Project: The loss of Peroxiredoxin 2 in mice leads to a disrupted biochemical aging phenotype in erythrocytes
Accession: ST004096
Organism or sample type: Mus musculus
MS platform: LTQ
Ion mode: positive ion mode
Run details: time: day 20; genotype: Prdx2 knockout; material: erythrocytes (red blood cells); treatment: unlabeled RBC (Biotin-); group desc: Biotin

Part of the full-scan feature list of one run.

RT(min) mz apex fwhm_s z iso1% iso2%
4.77 629.4 2.9e5 2 - - -
4.77 793.3 1.3e5 2 1 46 -
4.77 782.2 1.1e5 3 1 62 -
4.77 647.0 2.9e5 2 - - -
4.77 640.1 1.9e5 2 - - -
4.77 542.2 1.5e5 1 - - -
4.77 534.9 1.1e5 3 - - -
4.77 411.3 9.9e4 9 - - -
4.78 655.8 2.9e5 3 - - -
4.78 656.9 2.5e5 2 1 51 -
4.78 648.0 2.3e5 2 1 66 -
4.78 543.4 1.9e5 3 1 13 15
4.78 549.5 1.7e5 2 - - -
4.78 550.4 1.5e5 2 - - -
4.78 551.2 1.2e5 2 - - -
4.79 665.6 2.6e5 2 1 47 -
4.79 557.0 2.1e5 2 - - -
4.79 652.4 1.5e5 2 - - -
4.79 661.2 1.3e5 2 - - -
4.79 158.2 1.2e5 2 - - -
4.79 815.3 9.9e4 2 - - -
4.79 673.5 3.2e5 2 - - -
4.79 664.6 2.6e5 2 - - -
4.79 564.4 2.4e5 2 - - -
4.79 565.1 2.3e5 2 1 59 -
4.79 675.9 1.5e5 3 - - -
4.79 557.8 1.5e5 2 - - -
4.79 671.9 1.3e5 2 - - -
4.79 663.2 1.3e5 2 - - -
4.80 683.2 3.8e5 2 1 56 -
4.80 682.2 3.7e5 1 - - -
4.80 572.4 3.1e5 2 1 41 -
4.80 571.6 3.0e5 2 - - -
4.80 675.4 1.8e5 2 - - -
4.80 569.6 1.5e5 2 - - -
4.80 674.1 1.5e5 2 - - -
4.80 678.8 1.3e5 3 1 63 -
4.80 574.2 9.9e4 1 - - -
4.80 837.3 9.8e4 2 - - -
4.81 579.1 4.4e5 1 1 42 17
